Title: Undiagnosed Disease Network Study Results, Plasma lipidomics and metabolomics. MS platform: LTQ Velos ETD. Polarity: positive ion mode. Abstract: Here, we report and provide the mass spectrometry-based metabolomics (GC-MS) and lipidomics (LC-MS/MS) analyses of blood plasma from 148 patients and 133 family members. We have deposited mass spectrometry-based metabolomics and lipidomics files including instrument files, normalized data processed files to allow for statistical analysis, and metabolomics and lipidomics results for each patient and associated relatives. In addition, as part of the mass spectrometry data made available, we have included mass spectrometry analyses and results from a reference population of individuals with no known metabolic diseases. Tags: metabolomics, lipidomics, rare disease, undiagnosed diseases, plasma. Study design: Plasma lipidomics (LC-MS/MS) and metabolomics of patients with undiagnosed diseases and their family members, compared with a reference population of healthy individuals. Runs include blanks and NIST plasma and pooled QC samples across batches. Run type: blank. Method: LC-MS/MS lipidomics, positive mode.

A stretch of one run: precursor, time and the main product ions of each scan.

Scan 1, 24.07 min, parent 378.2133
m/z  intensity
361.208  568
360.342  999
359.384  210
350.347  50
343.223  161
342.153  111
336.229  84
334.249  106
332.240  59
324.363  41
320.161  130
319.203  104
318.141  327
316.134  47
301.161  78
293.032  81
290.214  52
248.142  126
247.083  57
196.178  59
195.187  141
181.216  49
177.138  47
157.094  125
149.072  52
141.120  42
139.125  42
137.048  89
133.083  43
125.088  45
123.155  112
114.973  133
113.080  89
111.036  96
101.072  131
97.119  180

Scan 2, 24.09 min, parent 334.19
m/z  intensity
317.138  765
316.205  999
306.350  96
299.226  155
298.229  64
292.131  68
290.333  82
288.091  62
276.183  47
274.236  227
271.254  87
249.094  54
246.202  75
221.997  95
219.829  54
215.185  384
204.160  115
203.200  157
202.183  66
179.180  51
171.147  126
169.200  130
167.153  120
157.096  138
155.135  52
151.167  64
149.149  100
131.082  49
123.101  98
115.134  107
113.112  105
111.111  54
109.108  72
101.114  220
99.091  120
97.058  176

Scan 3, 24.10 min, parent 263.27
m/z  intensity
132.139  999
104.992  44

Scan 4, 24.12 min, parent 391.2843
m/z  intensity
384.266  47
375.225  341
374.286  329
373.350  93
357.285  72
356.363  54
332.199  91
280.176  836
279.166  437
262.206  147
261.183  100
195.196  42
168.106  72
167.031  192
157.112  45
150.025  489
149.050  999
113.138  397
71.064  193

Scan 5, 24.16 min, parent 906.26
m/z  intensity
489.057  46
475.004  44
429.089  520
415.038  177
400.986  98
359.029  419
355.071  999
341.019  442
299.062  269
295.104  73
285.010  115
283.264  64
281.052  301
267.000  45
239.096  185
225.044  233
221.085  487
207.033  57
149.045  221
147.066  54

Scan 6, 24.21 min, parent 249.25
m/z  intensity
231.182  155
132.139  999
118.147  268

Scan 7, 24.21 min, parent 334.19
m/z  intensity
334.189  999
316.198  151
271.706  83
232.903  79
215.128  948
169.086  118
131.071  207
115.075  179
113.059  125
104.992  558
101.060  228
99.044  274
97.065  181
95.085  93

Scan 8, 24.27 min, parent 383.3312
m/z  intensity
383.328  999
366.220  9
365.227  136
355.312  7
347.154  9
341.314  7
337.257  8
327.069  45
325.257  8
323.171  34
321.136  6
311.359  7
309.165  9
295.114  23
281.198  8
271.151  12
269.136  6
267.151  6
265.143  6
253.073  22
251.087  8
247.207  12
239.111  10
229.209  7
225.141  6
223.137  6
211.143  10
209.107  6
197.170  6
183.177  6
181.157  6
163.094  9
157.131  10
137.048  8
123.150  11

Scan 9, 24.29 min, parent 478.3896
m/z  intensity
470.110  58
469.256  109
461.256  999
460.348  855
459.533  324
443.223  314
442.258  84
437.103  47
435.191  66
434.221  55
433.506  69
432.236  69
421.250  157
420.386  105
419.168  229
418.232  168
417.389  131
416.287  62
415.258  57
404.293  53
401.376  80
393.135  90
391.243  133
390.274  71
389.332  46
365.248  86
349.154  45
348.278  69
347.285  70
337.229  53
321.235  44
277.200  59
225.224  47
168.964  53
157.108  67
123.066  85

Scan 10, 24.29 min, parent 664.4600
m/z  intensity
664.463  119
647.547  99
629.538  40
608.396  510
607.394  49
552.333  999
551.330  241
496.270  678
495.267  270
440.208  40
395.266  42
311.295  166
309.279  158
280.264  124

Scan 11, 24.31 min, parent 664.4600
m/z  intensity
647.572  59
646.706  124
629.620  44
608.467  999
607.646  172
552.390  117

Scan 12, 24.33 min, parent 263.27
m/z  intensity
132.138  999
104.992  41

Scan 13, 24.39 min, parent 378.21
m/z  intensity
360.294  604
360.235  479
360.174  328
333.984  399
205.044  361
169.943  319
156.082  333
148.845  318
141.092  891
123.081  848
115.075  401
99.044  999
97.065  704

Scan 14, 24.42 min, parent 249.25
m/z  intensity
231.177  161
132.124  999
118.111  282

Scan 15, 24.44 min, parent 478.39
m/z  intensity
470.096  80
469.223  115
461.339  982
460.448  999
443.374  297
442.454  110
441.504  52
437.286  51
436.265  65
435.315  91
434.245  86
432.394  57
425.359  48
422.494  55
421.332  137
420.310  134
419.241  265
418.301  205
416.374  56
407.309  62
404.355  67
401.372  46
393.181  65
391.428  122
390.411  58
379.331  57
377.366  48
365.275  71
348.220  63
347.239  78
333.322  43
293.306  43
165.144  46
157.065  74
123.138  83
113.077  49

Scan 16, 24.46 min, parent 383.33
m/z  intensity
383.326  999
366.308  9
365.245  125
355.310  7
347.235  14
341.182  7
339.134  7
337.223  10
327.089  47
325.147  12
323.208  28
312.374  12
311.381  20
309.170  10
295.158  20
281.152  6
271.083  7
267.124  6
265.050  6
253.145  19
251.199  8
247.221  10
239.150  10
237.164  7
225.142  8
223.048  6
211.086  7
209.076  6
195.078  8
193.154  7
183.138  10
163.096  9
157.071  8
137.140  9
135.133  6
123.047  10

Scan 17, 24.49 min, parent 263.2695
m/z  intensity
132.139  999

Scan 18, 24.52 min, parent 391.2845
m/z  intensity
375.174  316
374.269  403
373.350  80
357.162  89
356.206  47
348.238  62
332.159  79
329.185  47
280.129  872
279.086  479
262.126  194
261.174  82
195.203  43
168.078  88
166.976  184
157.069  46
149.998  502
149.021  999
115.104  42
114.091  142
113.109  318
72.086  56

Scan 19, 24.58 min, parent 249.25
m/z  intensity
231.194  170
132.134  999
118.121  270

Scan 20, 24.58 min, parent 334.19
m/z  intensity
334.193  999
316.217  85
215.128  973
206.096  62
169.086  85
157.087  140
154.841  76
131.070  102
123.080  77
115.076  77
104.992  643
101.060  136
99.044  220
97.065  162

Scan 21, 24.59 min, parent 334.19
m/z  intensity
317.156  896
316.220  999
306.248  96
299.198  158
298.299  125
292.285  76
290.245  68
288.248  60
278.182  52
276.226  101
274.091  180
271.216  142
260.190  77
257.167  118
227.154  69
215.157  350
204.175  74
203.254  86
202.221  89
183.235  50
180.233  55
171.206  152
169.128  131
167.149  79
165.109  50
157.083  218
149.153  54
141.126  68
125.159  90
123.093  78
115.132  154
113.084  84
109.069  67
105.057  89
101.126  166
97.089  172

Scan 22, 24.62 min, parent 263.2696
m/z  intensity
132.139  999

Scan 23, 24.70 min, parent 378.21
m/z  intensity
366.748  433
360.286  776
360.222  647
360.111  534
300.911  652
221.167  388
123.081  572
118.876  443
115.076  695
113.061  462
112.855  339
99.044  854
97.065  999

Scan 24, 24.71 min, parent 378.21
m/z  intensity
361.232  609
360.308  999
350.199  58
343.264  131
342.268  107
336.365  59
334.208  56
332.384  49
320.288  121
319.265  106
318.266  312
306.261  46
293.195  65
290.227  43
266.225  42
248.206  123
196.167  41
195.167  117
157.090  129
155.059  46
137.142  48
123.074  83
115.082  110
113.086  150
111.133  78
101.133  62
99.070  190
95.127  53

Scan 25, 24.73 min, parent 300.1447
m/z  intensity
283.172  967
282.158  999
268.231  59
265.185  72
259.091  71
258.132  129
256.214  43
255.176  46
254.185  145
244.300  42
242.144  83
241.189  44
240.225  189
226.155  59
225.215  67
222.210  40
212.176  71
200.095  264
199.063  307
123.111  49
95.020  58

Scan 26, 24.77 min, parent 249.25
m/z  intensity
231.126  149
132.142  999
118.154  268

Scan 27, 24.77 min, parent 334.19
m/z  intensity
334.188  808
316.228  78
316.190  138
298.232  65
269.300  60
247.955  64
215.128  999
183.008  59
179.045  82
173.951  59
127.080  65
115.075  174
113.059  86
104.992  678
101.060  100
99.044  140
97.065  120

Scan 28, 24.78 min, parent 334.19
m/z  intensity
317.213  970
316.225  999
306.187  60
299.173  214
298.029  100
290.265  80
289.217  42
288.341  106
278.223  46
276.198  153
275.131  44
274.200  253
271.180  70
249.157  53
224.818  47
222.208  42
221.229  43
215.162  520
213.206  42
204.197  85
201.240  47
187.063  58
171.133  128
169.114  136
167.183  100
157.200  64
152.849  109
149.195  64
141.177  71
131.130  52
125.061  59
123.105  77
115.150  130
113.103  116
105.098  71
97.111  147

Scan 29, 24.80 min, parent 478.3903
m/z  intensity
469.507  74
461.293  999
460.403  764
443.238  231
437.300  45
436.275  66
435.295  94
434.333  78
433.245  52
432.180  90
423.297  46
421.296  125
420.235  75
419.232  193
418.280  229
417.301  114
416.391  53
415.400  83
404.337  55
401.347  56
393.300  86
391.298  134
390.311  62
385.165  44
381.085  52
379.311  77
377.256  53
365.322  50
361.407  45
349.344  48
347.191  63
321.236  45
309.257  51
307.203  49
291.264  49
111.106  44

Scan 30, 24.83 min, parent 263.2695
m/z  intensity
132.138  999

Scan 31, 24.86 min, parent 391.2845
m/z  intensity
384.020  98
375.264  248
374.275  425
373.430  125
357.276  79
356.174  73
348.294  40
334.164  41
332.125  158
329.322  40
280.137  794
279.083  499
262.079  161
261.181  99
195.175  69
168.042  100
167.052  160
157.043  45
149.992  487
148.998  999
114.116  159
113.096  344
99.014  41
71.008  134

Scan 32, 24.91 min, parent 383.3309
m/z  intensity
366.201  90
365.216  999
355.240  47
347.221  75
341.184  50
339.254  63
337.264  90
327.157  309
325.257  94
324.402  52
323.205  288
311.261  80
309.125  81
295.226  159
283.158  59
281.142  42
271.318  68
269.188  51
267.224  79
265.170  43
257.197  46
253.118  139
251.139  67
247.207  92
239.234  112
225.201  63
223.096  44
213.209  49
195.063  44
181.082  42
163.185  70
157.097  80
137.129  64
123.128  75

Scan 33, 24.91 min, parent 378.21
m/z  intensity
360.266  999
360.208  791
133.087  711
113.061  583
99.044  963
95.085  726

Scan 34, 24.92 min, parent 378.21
m/z  intensity
361.263  583
360.249  999
359.367  156
350.375  45
343.203  171
342.388  117
336.340  59
334.241  106
333.285  45
332.234  75
320.273  108
319.240  47
318.021  312
315.068  90
304.229  58
301.188  83
296.200  56
293.160  59
290.285  68
289.270  60
271.222  53
252.242  45
248.216  69
195.219  79
191.145  47
157.151  158
141.990  55
141.176  82
139.131  53
123.046  113
115.129  117
113.103  105
111.065  76
101.119  94
99.029  211
97.098  122

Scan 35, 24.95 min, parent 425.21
m/z  intensity
408.321  299
407.304  914
389.385  115
383.287  106
381.169  73
379.288  149
367.271  180
365.183  999
364.255  54
363.197  106
353.185  55
351.158  130
337.255  208
325.241  82
323.297  85
321.196  54
313.268  56
311.187  78
309.239  79
307.214  80
295.125  186
293.212  94
281.122  119
267.067  100
253.138  78
251.138  101
239.240  98
237.069  124
225.094  59
223.103  72
209.143  79
181.128  72
179.190  56
177.147  55
137.133  71
123.091  92

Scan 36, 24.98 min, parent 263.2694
m/z  intensity
132.139  999

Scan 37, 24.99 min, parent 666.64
m/z  intensity
666.642  614
312.299  112
311.295  999

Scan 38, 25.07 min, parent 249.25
m/z  intensity
231.168  153
132.124  999
118.137  288

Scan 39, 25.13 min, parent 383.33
m/z  intensity
366.324  87
365.278  999
355.385  47
347.240  87
341.239  65
339.095  52
337.248  64
327.129  322
325.352  82
323.235  227
311.333  58
309.348  63
295.155  122
285.238  47
283.302  48
281.247  44
271.181  55
269.290  41
267.146  45
257.279  51
253.206  158
247.271  103
239.146  79
237.178  45
225.207  40
223.149  47
211.126  41
209.225  56
197.193  42
193.244  45
183.147  43
175.138  46
163.162  79
157.129  99
137.149  57
123.073  75

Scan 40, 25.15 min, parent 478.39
m/z  intensity
469.851  61
469.163  83
462.218  48
461.277  999
460.393  823
459.519  223
443.312  238
442.424  120
436.512  41
435.369  106
434.257  67
433.375  70
432.346  69
423.192  53
421.301  200
420.264  115
419.280  211
418.253  249
415.105  67
404.310  60
401.102  48
393.234  83
391.336  118
379.122  70
378.288  44
376.364  47
365.289  71
361.254  44
348.367  60
347.380  45
333.287  51
305.157  42
295.265  41
157.116  47
139.149  44
123.061  42
